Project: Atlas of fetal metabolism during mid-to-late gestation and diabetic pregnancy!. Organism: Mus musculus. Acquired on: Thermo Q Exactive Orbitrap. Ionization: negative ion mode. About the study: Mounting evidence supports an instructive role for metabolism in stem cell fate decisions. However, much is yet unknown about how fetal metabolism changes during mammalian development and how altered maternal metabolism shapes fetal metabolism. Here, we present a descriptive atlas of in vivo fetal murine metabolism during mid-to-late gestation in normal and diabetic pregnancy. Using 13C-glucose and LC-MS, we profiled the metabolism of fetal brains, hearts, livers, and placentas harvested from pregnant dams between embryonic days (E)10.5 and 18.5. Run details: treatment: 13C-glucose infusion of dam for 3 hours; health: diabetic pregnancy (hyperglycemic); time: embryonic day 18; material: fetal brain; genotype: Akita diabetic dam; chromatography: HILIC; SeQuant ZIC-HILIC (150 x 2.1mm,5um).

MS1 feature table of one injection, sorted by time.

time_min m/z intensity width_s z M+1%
3.38 132.011 8.0e4 35 - -
3.38 322.075 6.0e4 52 - -
3.38 266.088 5.5e4 35 - -
3.38 88.010 4.5e4 36 - -
3.38 400.052 4.0e4 45 - -
3.38 258.919 3.5e4 227 - -
3.38 485.197 3.0e4 19 - -
3.38 182.980 2.9e4 16 - -
3.38 207.086 2.3e4 35 - -
3.38 256.057 2.2e4 36 - -
3.38 217.072 1.9e4 49 - -
3.38 344.144 1.7e4 48 - -
3.38 86.023 1.7e4 123 - -
3.38 392.117 1.3e4 32 - -
3.38 278.039 1.2e4 23 - -
3.38 184.936 1.1e4 23 - -
3.38 244.098 1.0e4 39 - -
3.38 235.180 1.0e4 52 - -
3.43 188.054 7.7e4 88 1 12
3.43 218.113 4.9e4 45 - -
3.43 257.076 3.8e4 29 - -
3.43 298.912 2.7e4 97 - -
3.43 276.930 2.6e4 214 - -
3.43 221.028 2.0e4 42 - -
3.43 236.003 1.7e4 62 - -
3.43 264.159 1.4e4 91 - -
3.43 165.054 1.4e4 26 - -
3.43 214.034 1.1e4 16 - -
3.49 88.039 6.9e4 55 - -
3.49 180.040 4.6e4 45 - -
3.49 144.028 4.2e4 51 - -
3.49 243.079 2.4e4 45 - -
3.49 236.172 1.5e4 107 - -
3.49 409.180 1.4e4 23 - -
3.49 244.128 1.1e4 29 - -
3.49 203.091 1.1e4 32 - -
3.54 166.022 2.9e4 13 - -
3.54 192.077 2.8e4 45 - -
3.54 133.059 2.7e4 38 - -
3.54 122.070 1.1e4 26 - -
3.54 120.995 1.1e4 29 - -
3.54 94.991 9.8e3 42 - -
3.54 709.346 9.6e3 19 - -
3.60 164.000 1.9e5 32 - -
3.60 180.032 1.1e5 51 - -
3.60 408.112 9.1e4 26 1 16
3.60 210.984 6.2e4 51 - -
3.60 394.090 3.8e4 23 - -
3.60 110.974 3.6e4 19 - -
3.60 256.092 3.4e4 38 - -
3.60 112.038 1.9e4 187 - -
3.60 138.999 1.4e4 39 - -
3.60 143.011 1.2e4 78 - -
3.65 379.013 1.9e5 26 1 15
3.65 400.089 6.4e4 39 - -
3.65 243.133 4.6e4 78 - -
3.65 144.065 4.0e4 120 - -
3.65 227.990 3.7e4 35 - -
3.65 142.049 3.6e4 202 - -
3.65 306.024 3.4e4 32 - -
3.65 355.059 3.3e4 35 - -
3.65 166.045 2.8e4 65 - -
3.65 174.054 2.3e4 32 - -
3.65 370.952 2.2e4 29 - -
3.65 430.094 2.0e4 22 - -
3.65 422.071 2.0e4 54 - -
3.65 489.099 1.9e4 19 - -
3.65 250.977 1.8e4 42 - -
3.65 182.941 1.6e4 22 - -
3.65 589.095 1.6e4 16 - -
3.65 400.994 1.5e4 13 - -
3.65 246.960 1.5e4 113 - -
3.65 178.992 1.4e4 26 - -
3.65 161.080 1.4e4 22 - -
3.65 88.002 1.4e4 116 - -
3.65 203.102 1.1e4 19 - -
3.70 187.998 1.7e5 35 - -
3.70 377.103 1.2e5 38 1 18
3.70 79.955 1.1e5 83 - -
3.70 182.954 7.5e4 164 - -
3.70 182.956 7.0e4 65 - -
3.70 355.023 5.9e4 26 - -
3.70 170.019 4.0e4 39 - -
3.70 190.016 3.5e4 42 - -
3.70 378.009 3.3e4 26 - -
3.70 202.070 2.9e4 91 - -
3.70 301.070 2.9e4 26 - -
3.70 407.108 2.8e4 22 - -
3.70 340.032 2.4e4 42 - -
3.70 371.032 2.2e4 35 - -
3.70 249.999 2.0e4 42 - -
3.70 333.041 2.0e4 16 - -
3.70 260.128 1.7e4 180 - -
3.70 461.964 1.6e4 19 - -
3.70 293.962 1.5e4 16 - -
3.70 193.106 1.4e4 45 - -
3.70 124.005 1.4e4 19 - -
3.70 152.979 1.3e4 26 - -
3.70 106.979 1.3e4 16 - -
3.76 216.086 9.6e4 48 - -
3.76 167.015 5.8e4 35 - -
3.76 100.002 4.1e4 35 - -
3.76 185.012 3.5e4 45 - -
3.76 166.007 3.0e4 32 - -
3.76 72.991 2.9e4 42 - -
3.76 184.952 2.4e4 38 - -
3.76 443.954 1.7e4 19 - -
3.81 105.045 4.4e4 32 - -
3.81 166.031 3.6e4 32 - -
3.81 251.077 2.2e4 35 - -
3.81 166.000 2.0e4 26 - -
3.81 417.958 1.7e4 29 - -
3.81 386.037 1.6e4 13 - -
3.86 339.981 9.3e4 39 - -
3.86 166.024 5.6e4 29 - -
3.86 133.048 4.3e4 26 - -
3.86 166.041 4.3e4 39 - -
3.86 147.064 3.3e4 45 - -
3.86 163.038 3.1e4 41 - -
3.86 327.083 2.9e4 42 - -
3.86 379.170 2.7e4 19 - -
3.86 203.031 2.6e4 35 - -
3.86 208.060 1.8e4 45 - -
3.86 178.070 1.6e4 42 - -
3.86 183.041 1.4e4 51 - -
3.92 193.080 9.9e4 45 - -
3.92 165.994 4.8e4 32 - -
3.92 150.021 3.7e4 35 - -
3.92 74.023 2.8e4 38 - -
3.92 166.003 2.7e4 16 - -
3.92 182.980 2.5e4 74 - -
3.92 392.136 2.5e4 29 - -
3.92 328.105 2.2e4 45 - -
3.92 139.049 2.0e4 42 - -
3.92 106.039 1.8e4 19 - -
3.92 157.060 1.6e4 158 - -
3.92 167.013 1.6e4 29 - -
3.92 298.104 1.6e4 45 - -
3.92 341.987 1.3e4 22 - -
3.92 289.139 1.3e4 26 - -
3.97 89.017 1.6e5 32 - -
3.97 178.016 1.4e5 32 - -
3.97 350.107 1.0e5 45 - -
3.97 88.999 9.6e4 13 - -
3.97 199.037 4.8e4 32 - -
3.97 604.029 3.8e4 52 - -
3.97 250.074 3.6e4 42 - -
3.97 204.062 3.0e4 22 - -
3.97 169.060 2.5e4 58 - -
3.97 298.158 1.5e4 16 - -
3.97 189.130 1.1e4 51 - -
4.02 92.041 1.5e5 13 - -
4.02 147.043 9.2e4 26 - -
4.02 462.170 4.2e4 19 - -
4.02 338.035 3.8e4 29 - -
4.02 292.138 3.1e4 48 - -
4.02 166.029 3.0e4 93 - -
4.02 353.113 2.8e4 16 - -
4.02 279.066 2.4e4 19 - -
4.02 351.130 2.3e4 16 - -
4.02 258.077 2.2e4 13 - -
4.02 80.010 1.9e4 256 - -
4.02 122.023 1.8e4 74 - -
4.08 89.026 2.0e5 42 1 14
4.08 92.056 1.5e5 16 - -
4.08 92.009 9.4e4 29 - -
4.08 433.070 9.0e4 29 1 24
4.08 90.035 8.5e4 16 - -
4.08 92.039 7.2e4 22 - -
4.08 91.039 5.6e4 22 - -
4.08 90.049 5.5e4 26 - -
4.08 91.052 4.6e4 16 - -
4.08 192.064 4.4e4 16 - -
4.08 90.003 4.3e4 22 - -
4.08 115.019 4.2e4 26 - -
4.08 413.094 3.9e4 16 - -
4.08 191.060 3.5e4 16 - -
4.08 91.006 3.5e4 22 - -
4.08 90.030 3.1e4 26 - -
4.08 164.093 2.6e4 16 - -
4.08 133.029 1.9e4 26 - -
4.08 177.090 1.8e4 126 - -
4.13 193.060 2.1e5 22 - -
4.13 221.010 1.6e5 19 - -
4.13 224.021 1.4e5 19 - -
4.13 296.098 1.2e5 32 - -
4.13 188.050 1.1e5 22 - -
4.13 328.043 8.0e4 38 - -
4.13 288.984 7.0e4 35 - -
4.13 222.014 4.8e4 16 - -
4.13 106.942 4.1e4 67 - -
4.13 223.017 3.9e4 13 - -
4.13 603.778 2.8e4 64 2 80
4.13 341.077 2.8e4 19 - -
4.13 201.056 2.8e4 26 - -
4.13 148.060 2.3e4 83 - -
4.13 236.172 2.0e4 149 - -
4.13 281.034 1.8e4 26 - -
4.13 164.033 1.4e4 29 - -
4.18 408.139 1.7e5 26 1 29
